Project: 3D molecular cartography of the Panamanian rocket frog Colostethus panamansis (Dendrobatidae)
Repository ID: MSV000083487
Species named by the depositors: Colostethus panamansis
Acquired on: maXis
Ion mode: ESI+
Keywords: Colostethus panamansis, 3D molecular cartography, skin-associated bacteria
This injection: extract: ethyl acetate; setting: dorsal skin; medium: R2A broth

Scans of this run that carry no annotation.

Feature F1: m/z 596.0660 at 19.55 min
mz 133.0870 abund 100
mz 144.0774 abund 23
mz 166.0897 abund 56
mz 175.0936 abund 27
mz 177.1139 abund 98
mz 188.1020 abund 54
mz 210.1141 abund 19
mz 219.1157 abund 17
mz 221.1408 abund 32
mz 283.1710 abund 53
mz 309.1914 abund 20
mz 310.3093 abund 32
mz 321.1943 abund 19
mz 327.2043 abund 18
mz 327.3366 abund 17
mz 331.1708 abund 19
mz 333.1860 abund 35
mz 337.0996 abund 18
mz 377.2168 abund 71
mz 419.2280 abund 17
mz 421.2414 abund 33
mz 437.2372 abund 17
mz 469.3474 abund 24
mz 485.3471 abund 18
mz 525.2955 abund 20
mz 593.3055 abund 15
mz 593.3828 abund 22

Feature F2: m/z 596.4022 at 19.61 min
mz 117.0944 abund 13
mz 124.0806 abund 21
mz 133.0858 abund 68
mz 144.0763 abund 27
mz 166.0923 abund 24
mz 177.1143 abund 100
mz 178.1165 abund 12
mz 188.1077 abund 32
mz 210.1211 abund 30
mz 221.1378 abund 26
mz 232.1301 abund 17
mz 253.2895 abund 14
mz 309.3277 abund 14
mz 310.3091 abund 31
mz 314.2533 abund 21
mz 327.1990 abund 17
mz 331.1748 abund 16
mz 347.1636 abund 14
mz 349.1817 abund 17
mz 375.2006 abund 14
mz 377.2131 abund 25
mz 391.1916 abund 13
mz 421.2405 abund 43
mz 469.3487 abund 14
mz 513.3855 abund 14
mz 517.2814 abund 15
mz 525.2915 abund 15
mz 594.4611 abund 18

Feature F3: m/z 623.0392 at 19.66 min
mz 125.9926 abund 5
mz 177.1151 abund 9
mz 269.9397 abund 7
mz 274.9319 abund 7
mz 287.9502 abund 5
mz 289.9428 abund 9
mz 331.9551 abund 12
mz 336.9521 abund 6
mz 338.1038 abund 5
mz 351.9578 abund 9
mz 353.9579 abund 7
mz 373.9613 abund 7
mz 393.9710 abund 26
mz 413.9731 abund 10
mz 415.9718 abund 17
mz 455.9854 abund 17
mz 457.9833 abund 5
mz 475.9931 abund 22
mz 476.9927 abund 7
mz 477.9894 abund 37
mz 478.9888 abund 5
mz 540.0051 abund 100
mz 541.0090 abund 14
mz 558.0221 abund 29
mz 621.4285 abund 5

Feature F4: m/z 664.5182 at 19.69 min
mz 102.0992 abund 10
mz 115.1123 abund 31
mz 117.0909 abund 15
mz 137.0574 abund 10
mz 173.1543 abund 100
mz 174.1537 abund 18
mz 176.1408 abund 11
mz 185.1371 abund 10
mz 191.1625 abund 10
mz 193.0818 abund 14
mz 231.1910 abund 28
mz 233.1729 abund 26
mz 251.1376 abund 16
mz 259.1233 abund 11
mz 289.2346 abund 21
mz 292.2314 abund 10
mz 315.2002 abund 10
mz 325.1708 abund 11
mz 337.1044 abund 27
mz 347.2805 abund 16
mz 349.1641 abund 27
mz 365.1366 abund 12
mz 369.2590 abund 16
mz 405.3103 abund 15
mz 429.2840 abund 19
mz 430.2817 abund 10
mz 626.7437 abund 11
mz 662.4905 abund 13

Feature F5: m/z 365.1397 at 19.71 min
mz 117.0641 abund 4
mz 123.0384 abund 10
mz 125.0251 abund 7
mz 149.0251 abund 5
mz 153.0150 abund 4
mz 165.0942 abund 4
mz 179.0681 abund 4
mz 201.1187 abund 6
mz 209.0855 abund 6
mz 211.1274 abund 5
mz 225.1153 abund 5
mz 243.0981 abund 9
mz 248.1395 abund 5
mz 251.1808 abund 4
mz 267.1668 abund 5
mz 277.1815 abund 9
mz 293.1722 abund 4
mz 300.2123 abund 4
mz 306.1397 abund 6
mz 322.1860 abund 4
mz 347.1898 abund 8
mz 365.1359 abund 100

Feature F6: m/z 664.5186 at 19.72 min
mz 115.0746 abund 7
mz 115.1134 abund 23
mz 116.1197 abund 7
mz 117.0906 abund 25
mz 173.1545 abund 100
mz 175.1345 abund 28
mz 182.1896 abund 6
mz 185.1325 abund 17
mz 214.1528 abund 13
mz 231.1957 abund 23
mz 232.1885 abund 9
mz 233.1764 abund 13
mz 234.1813 abund 7
mz 243.1778 abund 7
mz 249.2030 abund 8
mz 289.2531 abund 6
mz 291.2187 abund 22
mz 311.2145 abund 9
mz 337.1184 abund 7
mz 347.2835 abund 9
mz 349.2527 abund 8
mz 365.1355 abund 9
mz 371.2439 abund 10
mz 429.2889 abund 11
mz 463.3576 abund 7
mz 495.2703 abund 7
mz 622.0333 abund 11
mz 662.4503 abund 7

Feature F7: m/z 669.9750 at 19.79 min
mz 115.1121 abund 4
mz 173.1540 abund 30
mz 174.1607 abund 4
mz 185.1369 abund 5
mz 214.1551 abund 4
mz 231.1961 abund 5
mz 244.1792 abund 3
mz 289.2302 abund 2
mz 311.1557 abund 2
mz 312.1507 abund 3
mz 337.1003 abund 5
mz 343.2141 abund 3
mz 344.9873 abund 3
mz 347.2787 abund 3
mz 353.1572 abund 3
mz 365.1358 abund 3
mz 369.2604 abund 3
mz 372.2441 abund 4
mz 387.2758 abund 3
mz 429.2779 abund 5
mz 445.3137 abund 4
mz 488.3250 abund 2
mz 559.3893 abund 3
mz 563.3757 abund 3
mz 666.9980 abund 3
mz 667.3992 abund 3
mz 667.4922 abund 3
mz 669.9683 abund 100

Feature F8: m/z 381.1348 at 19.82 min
mz 121.0597 abund 5
mz 123.0406 abund 5
mz 126.0881 abund 16
mz 149.0541 abund 8
mz 166.0892 abund 7
mz 178.0899 abund 8
mz 180.1022 abund 31
mz 193.0834 abund 9
mz 195.0978 abund 6
mz 206.1165 abund 10
mz 225.1612 abund 9
mz 234.1121 abund 26
mz 235.1105 abund 5
mz 235.1482 abund 7
mz 236.1276 abund 9
mz 237.1441 abund 6
mz 263.1340 abund 8
mz 263.1725 abund 11
mz 279.1689 abund 7
mz 291.1676 abund 35
mz 292.1700 abund 11
mz 293.1131 abund 5
mz 306.2202 abund 8
mz 319.2018 abund 5
mz 335.9578 abund 7
mz 336.2262 abund 78
mz 366.3052 abund 5
mz 381.1311 abund 100

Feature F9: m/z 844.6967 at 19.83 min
mz 109.0678 abund 8
mz 115.1103 abund 7
mz 123.0812 abund 9
mz 137.0975 abund 7
mz 163.1516 abund 10
mz 245.2188 abund 7
mz 262.2524 abund 34
mz 263.2396 abund 14
mz 279.2339 abund 8
mz 280.2627 abund 48
mz 284.1780 abund 7
mz 298.2726 abund 14
mz 316.2870 abund 7
mz 384.3803 abund 15
mz 646.6113 abund 41
mz 647.6214 abund 16
mz 662.6009 abund 15
mz 663.5941 abund 15
mz 664.6224 abund 100
mz 665.6310 abund 43
mz 666.6384 abund 13
mz 680.6206 abund 9
mz 681.6091 abund 7
mz 682.6306 abund 59
mz 683.6429 abund 25
mz 684.6360 abund 11
mz 841.5525 abund 9
mz 842.6290 abund 7

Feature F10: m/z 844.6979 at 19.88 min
mz 262.2510 abund 28
mz 263.2364 abund 8
mz 268.2651 abund 7
mz 278.2498 abund 14
mz 280.2630 abund 43
mz 281.2615 abund 8
mz 285.1274 abund 9
mz 298.2771 abund 19
mz 315.1947 abund 8
mz 316.2837 abund 7
mz 365.1267 abund 7
mz 384.3801 abund 17
mz 426.3887 abund 14
mz 438.4107 abund 7
mz 456.3977 abund 11
mz 551.2661 abund 10
mz 628.6102 abund 12
mz 644.6199 abund 7
mz 646.6193 abund 20
mz 662.6088 abund 35
mz 663.6168 abund 19
mz 664.6249 abund 100
mz 665.6332 abund 29
mz 680.6202 abund 16
mz 682.5430 abund 8
mz 682.6364 abund 33
mz 683.6352 abund 14
mz 780.5632 abund 9

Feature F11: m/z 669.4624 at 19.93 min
mz 133.0803 abund 6
mz 144.0778 abund 8
mz 173.1570 abund 16
mz 175.1006 abund 6
mz 177.1123 abund 11
mz 188.1018 abund 11
mz 197.1122 abund 5
mz 210.1225 abund 6
mz 211.1369 abund 4
mz 221.1389 abund 7
mz 226.9503 abund 5
mz 231.1918 abund 6
mz 253.1111 abund 5
mz 265.1523 abund 5
mz 273.2004 abund 4
mz 283.2696 abund 5
mz 309.1808 abund 6
mz 327.2197 abund 5
mz 333.1981 abund 5
mz 337.1063 abund 8
mz 362.1882 abund 6
mz 365.1519 abund 7
mz 371.2401 abund 5
mz 375.2156 abund 5
mz 421.2303 abund 5
mz 429.2777 abund 5
mz 615.4296 abund 5
mz 669.4604 abund 100

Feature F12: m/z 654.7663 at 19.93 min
mz 127.1494 abund 5
mz 129.9657 abund 5
mz 133.0856 abund 26
mz 166.0898 abund 9
mz 173.1500 abund 7
mz 175.1012 abund 6
mz 177.1122 abund 15
mz 188.0959 abund 7
mz 210.1153 abund 9
mz 231.1936 abund 5
mz 262.2591 abund 5
mz 265.1667 abund 6
mz 283.1754 abund 7
mz 289.1668 abund 5
mz 309.1778 abund 6
mz 333.1880 abund 9
mz 337.1077 abund 100
mz 338.1061 abund 49
mz 339.1104 abund 12
mz 375.2052 abund 8
mz 377.2136 abund 6
mz 421.2385 abund 8
mz 443.2903 abund 6
mz 465.2657 abund 6
mz 472.3260 abund 9
mz 507.2780 abund 7
mz 585.4097 abund 12
mz 608.4093 abund 5

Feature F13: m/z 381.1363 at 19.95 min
mz 112.0747 abund 45
mz 123.0799 abund 6
mz 139.0635 abund 7
mz 149.1903 abund 8
mz 157.1351 abund 10
mz 166.0927 abund 7
mz 180.1052 abund 24
mz 194.0768 abund 10
mz 206.1200 abund 22
mz 225.1593 abund 20
mz 234.1117 abund 48
mz 235.1211 abund 11
mz 236.1288 abund 14
mz 257.1658 abund 7
mz 263.1697 abund 8
mz 264.1412 abund 9
mz 265.1833 abund 7
mz 267.1233 abund 8
mz 279.1671 abund 28
mz 280.1729 abund 10
mz 291.1686 abund 100
mz 292.1735 abund 16
mz 321.1319 abund 7
mz 322.2164 abund 8
mz 336.2260 abund 53
mz 337.2342 abund 27
mz 338.2342 abund 7
mz 381.1313 abund 94

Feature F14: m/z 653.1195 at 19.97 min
mz 133.0848 abund 5
mz 166.0909 abund 4
mz 177.1073 abund 4
mz 283.1753 abund 6
mz 337.1030 abund 100
mz 338.1093 abund 16
mz 339.1100 abund 8
mz 375.1966 abund 3
mz 585.4137 abund 19
mz 586.4089 abund 9
mz 587.4193 abund 4

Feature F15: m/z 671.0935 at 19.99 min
mz 97.0657 abund 18
mz 117.0933 abund 17
mz 133.1054 abund 15
mz 146.0919 abund 15
mz 166.0921 abund 16
mz 173.1519 abund 19
mz 177.1127 abund 29
mz 187.0950 abund 16
mz 188.1046 abund 53
mz 209.0972 abund 13
mz 210.1154 abund 37
mz 221.1360 abund 17
mz 226.9525 abund 15
mz 232.1339 abund 15
mz 252.1415 abund 18
mz 287.1504 abund 15
mz 311.2972 abund 18
mz 325.1703 abund 16
mz 338.0992 abund 25
mz 365.1364 abund 21
mz 419.2232 abund 19
mz 421.2432 abund 41
mz 513.3681 abund 20
mz 516.3571 abund 17
mz 622.0245 abund 14
mz 669.4598 abund 100
mz 669.5446 abund 16
mz 669.5842 abund 27

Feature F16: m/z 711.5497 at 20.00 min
mz 131.0070 abund 15
mz 165.0116 abund 18
mz 226.9499 abund 20
mz 249.1436 abund 18
mz 251.0303 abund 27
mz 252.0314 abund 15
mz 253.2273 abund 16
mz 291.1275 abund 16
mz 294.2147 abund 18
mz 309.1657 abund 18
mz 365.1255 abund 23
mz 366.1448 abund 27
mz 375.0897 abund 15
mz 399.2022 abund 20
mz 427.2615 abund 20
mz 429.2794 abund 16
mz 432.3766 abund 17
mz 567.3602 abund 15
mz 585.4122 abund 100
mz 586.4332 abund 17
mz 597.7329 abund 15
mz 691.3825 abund 18
mz 708.4627 abund 24
mz 708.5159 abund 17
mz 709.1560 abund 21
mz 709.3352 abund 20
mz 709.4673 abund 22
mz 709.9986 abund 18

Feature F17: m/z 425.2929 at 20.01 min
mz 97.1037 abund 5
mz 121.0973 abund 4
mz 150.9883 abund 3
mz 156.1100 abund 4
mz 163.0686 abund 4
mz 176.0719 abund 3
mz 187.1487 abund 3
mz 204.9817 abund 4
mz 209.1122 abund 4
mz 221.1100 abund 4
mz 237.1054 abund 5
mz 245.0337 abund 5
mz 251.0329 abund 3
mz 256.0603 abund 5
mz 288.1558 abund 3
mz 289.0125 abund 4
mz 298.1700 abund 11
mz 312.1216 abund 4
mz 315.1174 abund 6
mz 337.2213 abund 4
mz 380.4361 abund 4
mz 382.2293 abund 6
mz 382.2649 abund 4
mz 409.2253 abund 4
mz 423.1281 abund 4
mz 423.1858 abund 3
mz 423.2932 abund 4
mz 425.2869 abund 100

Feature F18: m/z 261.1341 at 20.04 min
mz 116.0836 abund 4
mz 149.0573 abund 4
mz 155.0816 abund 5
mz 157.0965 abund 6
mz 163.1004 abund 4
mz 168.0776 abund 5
mz 186.1237 abund 4
mz 213.0115 abund 6
mz 259.1706 abund 5
mz 261.1327 abund 100

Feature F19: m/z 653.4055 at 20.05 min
mz 131.0070 abund 5
mz 177.0182 abund 4
mz 177.1105 abund 5
mz 188.1058 abund 3
mz 195.0956 abund 3
mz 214.1248 abund 3
mz 221.1372 abund 6
mz 235.1332 abund 4
mz 251.0329 abund 9
mz 285.1724 abund 3
mz 337.1045 abund 100
mz 337.1980 abund 4
mz 338.1062 abund 32
mz 339.1161 abund 6
mz 407.2667 abund 3
mz 471.3439 abund 3
mz 585.4131 abund 46
mz 586.4149 abund 17
mz 587.4088 abund 5
mz 607.3801 abund 6
mz 650.4673 abund 4

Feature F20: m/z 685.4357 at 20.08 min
mz 131.0106 abund 5
mz 133.0868 abund 22
mz 144.0746 abund 11
mz 166.0961 abund 6
mz 173.1530 abund 7
mz 175.0896 abund 5
mz 175.1427 abund 7
mz 177.1124 abund 10
mz 185.1305 abund 6
mz 188.1055 abund 11
mz 216.9246 abund 19
mz 218.9197 abund 10
mz 221.1316 abund 6
mz 221.1499 abund 7
mz 226.9516 abund 11
mz 283.1629 abund 7
mz 349.1908 abund 5
mz 365.1262 abund 7
mz 375.1860 abund 6
mz 377.2195 abund 9
mz 399.2789 abund 5
mz 402.3002 abund 5
mz 412.8586 abund 6
mz 463.2682 abund 5
mz 515.3325 abund 5
mz 644.0270 abund 5
mz 683.3760 abund 5
mz 685.4343 abund 100

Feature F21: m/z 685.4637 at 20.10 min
mz 97.0636 abund 35
mz 115.1127 abund 58
mz 117.0931 abund 30
mz 123.0368 abund 65
mz 133.0871 abund 39
mz 173.1495 abund 30
mz 177.1117 abund 55
mz 188.1063 abund 79
mz 200.9497 abund 42
mz 216.9262 abund 86
mz 218.9180 abund 37
mz 220.1079 abund 35
mz 226.9523 abund 100
mz 233.1746 abund 34
mz 283.1694 abund 34
mz 304.1436 abund 32
mz 333.1896 abund 52
mz 347.1817 abund 40
mz 369.1851 abund 35
mz 377.2095 abund 46
mz 428.3101 abund 36
mz 480.1909 abund 31
mz 493.2347 abund 30
mz 507.2894 abund 30
mz 544.3912 abund 41
mz 615.4342 abund 34
mz 617.4525 abund 30
mz 683.4445 abund 43

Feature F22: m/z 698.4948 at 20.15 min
mz 133.0872 abund 4
mz 166.0857 abund 3
mz 173.1565 abund 4
mz 177.1156 abund 2
mz 210.1175 abund 3
mz 218.9203 abund 3
mz 221.1413 abund 2
mz 226.9518 abund 14
mz 227.9526 abund 2
mz 232.1974 abund 2
mz 289.2407 abund 2
mz 292.7356 abund 2
mz 300.9759 abund 2
mz 333.1922 abund 2
mz 337.1039 abund 1
mz 347.2779 abund 1
mz 362.9182 abund 2
mz 365.1414 abund 2
mz 375.1956 abund 2
mz 385.3746 abund 2
mz 427.3135 abund 2
mz 450.9753 abund 2
mz 473.4218 abund 2
mz 656.4386 abund 2
mz 695.1238 abund 2
mz 696.0765 abund 2
mz 696.5056 abund 3
mz 698.4885 abund 100

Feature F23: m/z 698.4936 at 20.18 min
mz 103.0437 abund 1
mz 115.1143 abund 3
mz 144.0748 abund 3
mz 158.9648 abund 4
mz 166.0894 abund 2
mz 173.1513 abund 3
mz 177.1156 abund 2
mz 188.1023 abund 2
mz 200.9559 abund 1
mz 214.1567 abund 2
mz 216.9249 abund 1
mz 218.9203 abund 2
mz 221.1431 abund 2
mz 226.9532 abund 13
mz 231.1981 abund 1
mz 232.1309 abund 1
mz 352.9050 abund 1
mz 361.0162 abund 2
mz 362.9248 abund 2
mz 365.1355 abund 1
mz 377.2460 abund 1
mz 420.8744 abund 1
mz 421.2322 abund 1
mz 427.2931 abund 2
mz 429.2787 abund 1
mz 499.3548 abund 1
mz 543.3733 abund 1
mz 698.4850 abund 100

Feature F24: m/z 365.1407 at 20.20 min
mz 105.0327 abund 7
mz 123.0398 abund 5
mz 158.9648 abund 24
mz 161.0184 abund 5
mz 162.0452 abund 4
mz 162.9927 abund 4
mz 175.0314 abund 7
mz 179.0642 abund 6
mz 204.9836 abund 4
mz 226.9473 abund 12
mz 229.0081 abund 4
mz 236.9947 abund 6
mz 243.0914 abund 11
mz 251.0220 abund 6
mz 255.0177 abund 4
mz 317.1810 abund 6
mz 321.1762 abund 6
mz 363.1754 abund 6
mz 365.1372 abund 100

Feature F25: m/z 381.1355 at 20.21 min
mz 126.0892 abund 16
mz 128.1103 abund 4
mz 154.0905 abund 5
mz 157.1351 abund 5
mz 162.1237 abund 6
mz 172.1051 abund 4
mz 176.0627 abund 10
mz 178.0880 abund 9
mz 180.1015 abund 10
mz 206.0835 abund 5
mz 206.8885 abund 5
mz 209.0706 abund 6
mz 210.1189 abund 4
mz 225.1538 abund 9
mz 231.0685 abund 5
mz 234.1096 abund 21
mz 235.1228 abund 6
mz 236.1306 abund 13
mz 263.1710 abund 11
mz 269.1540 abund 5
mz 279.1729 abund 13
mz 291.1680 abund 41
mz 292.1720 abund 18
mz 312.1511 abund 5
mz 322.2152 abund 4
mz 336.2261 abund 65
mz 337.1732 abund 8
mz 381.1334 abund 100

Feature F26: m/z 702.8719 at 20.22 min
mz 158.9645 abund 19
mz 226.9503 abund 100
mz 228.9570 abund 4
mz 294.9366 abund 7
mz 362.9240 abund 10
mz 430.9111 abund 5
mz 656.7324 abund 3
mz 698.9888 abund 49
mz 699.4914 abund 42
mz 699.9894 abund 16
mz 700.1027 abund 9
mz 700.4356 abund 21
mz 700.7690 abund 12
mz 701.1069 abund 5

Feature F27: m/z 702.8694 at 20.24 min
mz 158.9640 abund 22
mz 226.9526 abund 100
mz 227.9582 abund 3
mz 362.9277 abund 10
mz 430.9178 abund 3
mz 698.4868 abund 4
mz 698.9907 abund 29
mz 699.4869 abund 34
mz 699.9913 abund 25
mz 700.1047 abund 7
mz 700.4421 abund 18
mz 700.4948 abund 10
mz 700.7747 abund 12
mz 701.1064 abund 8

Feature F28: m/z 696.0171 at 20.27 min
mz 115.1127 abund 21
mz 133.0839 abund 7
mz 158.9640 abund 21
mz 159.1385 abund 8
mz 173.1549 abund 46
mz 175.1342 abund 8
mz 177.1162 abund 8
mz 185.1355 abund 14
mz 216.9209 abund 32
mz 218.9167 abund 22
mz 226.9513 abund 100
mz 231.1965 abund 10
mz 243.1726 abund 7
mz 289.2332 abund 8
mz 294.9360 abund 8
mz 352.8970 abund 33
mz 354.8923 abund 15
mz 362.9271 abund 13
mz 369.2595 abund 7
mz 371.2403 abund 9
mz 377.2148 abund 7
mz 387.2783 abund 9
mz 420.8843 abund 15
mz 422.8844 abund 9
mz 425.1352 abund 7
mz 543.3864 abund 9
mz 563.3558 abund 8
mz 671.4188 abund 8

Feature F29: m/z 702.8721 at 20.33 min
mz 131.0102 abund 3
mz 158.9656 abund 23
mz 226.9509 abund 92
mz 228.9599 abund 5
mz 251.0276 abund 7
mz 294.9459 abund 7
mz 362.9266 abund 9
mz 377.2515 abund 3
mz 430.9146 abund 7
mz 569.3751 abund 3
mz 698.4750 abund 4
mz 698.9880 abund 100
mz 699.4860 abund 90
mz 699.9870 abund 34
mz 700.0974 abund 9
mz 700.4274 abund 17
mz 700.4886 abund 13
mz 700.7738 abund 13
mz 700.9955 abund 6
mz 701.1135 abund 4

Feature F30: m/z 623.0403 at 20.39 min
mz 133.0887 abund 9
mz 158.9660 abund 10
mz 216.9229 abund 17
mz 226.9504 abund 18
mz 267.9458 abund 10
mz 269.9385 abund 11
mz 274.9281 abund 9
mz 289.9433 abund 8
mz 290.9276 abund 9
mz 292.9211 abund 10
mz 329.9562 abund 8
mz 331.9510 abund 9
mz 351.9622 abund 6
mz 352.9468 abund 6
mz 353.9579 abund 7
mz 373.9681 abund 6
mz 393.9739 abund 33
mz 395.9644 abund 9
mz 413.9749 abund 18
mz 415.9758 abund 10
mz 455.9872 abund 22
mz 475.9983 abund 18
mz 477.9908 abund 35
mz 478.9914 abund 6
mz 539.9397 abund 7
mz 540.0076 abund 100
mz 541.0019 abund 22
mz 558.0142 abund 24

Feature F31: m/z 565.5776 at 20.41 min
mz 122.1433 abund 5
mz 128.9552 abund 7
mz 158.9649 abund 24
mz 162.9917 abund 4
mz 164.0785 abund 4
mz 193.0840 abund 4
mz 221.0730 abund 5
mz 226.9493 abund 32
mz 271.1165 abund 5
mz 281.2947 abund 18
mz 282.1974 abund 4
mz 282.2786 abund 100
mz 283.2820 abund 21
mz 293.1425 abund 5
mz 295.2218 abund 4
mz 299.3030 abund 26
mz 300.3104 abund 7
mz 309.3227 abund 19
mz 310.3133 abund 55
mz 311.3176 abund 17
mz 318.1744 abund 4
mz 327.3385 abund 20
mz 328.3473 abund 6
mz 358.8458 abund 4
mz 371.1622 abund 4
mz 375.1925 abund 5
mz 551.5426 abund 4
mz 562.3584 abund 5

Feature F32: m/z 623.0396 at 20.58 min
mz 204.9753 abund 4
mz 247.9356 abund 4
mz 287.9503 abund 4
mz 289.9416 abund 6
mz 291.9393 abund 5
mz 309.9514 abund 4
mz 331.9563 abund 13
mz 349.9650 abund 5
mz 351.9611 abund 9
mz 373.9642 abund 4
mz 391.9761 abund 4
mz 393.9713 abund 17
mz 413.9749 abund 15
mz 415.9737 abund 14
mz 455.9860 abund 19
mz 457.9811 abund 8
mz 475.9938 abund 19
mz 477.9879 abund 33
mz 478.9883 abund 5
mz 540.0074 abund 94
mz 541.0096 abund 10
mz 558.0185 abund 28
mz 623.0309 abund 100

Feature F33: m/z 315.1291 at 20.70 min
mz 105.0352 abund 41
mz 113.9640 abund 6
mz 131.9792 abund 6
mz 147.0544 abund 11
mz 149.0601 abund 100
mz 150.0645 abund 7
mz 162.0138 abund 8
mz 173.8714 abund 6
mz 180.1053 abund 8
mz 186.8666 abund 6
mz 189.8904 abund 7
mz 191.9983 abund 7
mz 204.9348 abund 8
mz 220.8892 abund 6
mz 232.8991 abund 6
mz 234.1833 abund 7
mz 251.7271 abund 9
mz 252.8268 abund 6
mz 268.8370 abund 6
mz 268.9869 abund 6
mz 270.8845 abund 6
mz 285.1423 abund 7
mz 286.8568 abund 6
mz 286.9037 abund 7
mz 297.8866 abund 5
mz 299.1982 abund 7
mz 313.1926 abund 6
mz 313.2384 abund 6

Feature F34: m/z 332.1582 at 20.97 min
mz 105.0346 abund 46
mz 149.0600 abund 100
mz 150.0594 abund 13

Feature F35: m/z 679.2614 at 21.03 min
mz 182.9485 abund 5
mz 326.9518 abund 6
mz 337.1105 abund 48
mz 337.9839 abund 7
mz 365.0294 abund 6
mz 365.0887 abund 6
mz 365.1434 abund 100
mz 365.2173 abund 7
mz 366.1356 abund 31
mz 367.1472 abund 5
mz 419.8605 abund 6
mz 421.0087 abund 5
mz 448.9059 abund 7
mz 461.9655 abund 5
mz 464.7376 abund 6
mz 477.8616 abund 5
mz 507.4992 abund 5
mz 508.8416 abund 6
mz 508.8961 abund 5
mz 577.9267 abund 5
mz 586.7286 abund 8
mz 592.8865 abund 5
mz 596.6531 abund 7
mz 622.0315 abund 7
mz 639.7629 abund 6
mz 640.8797 abund 8
mz 651.0148 abund 5
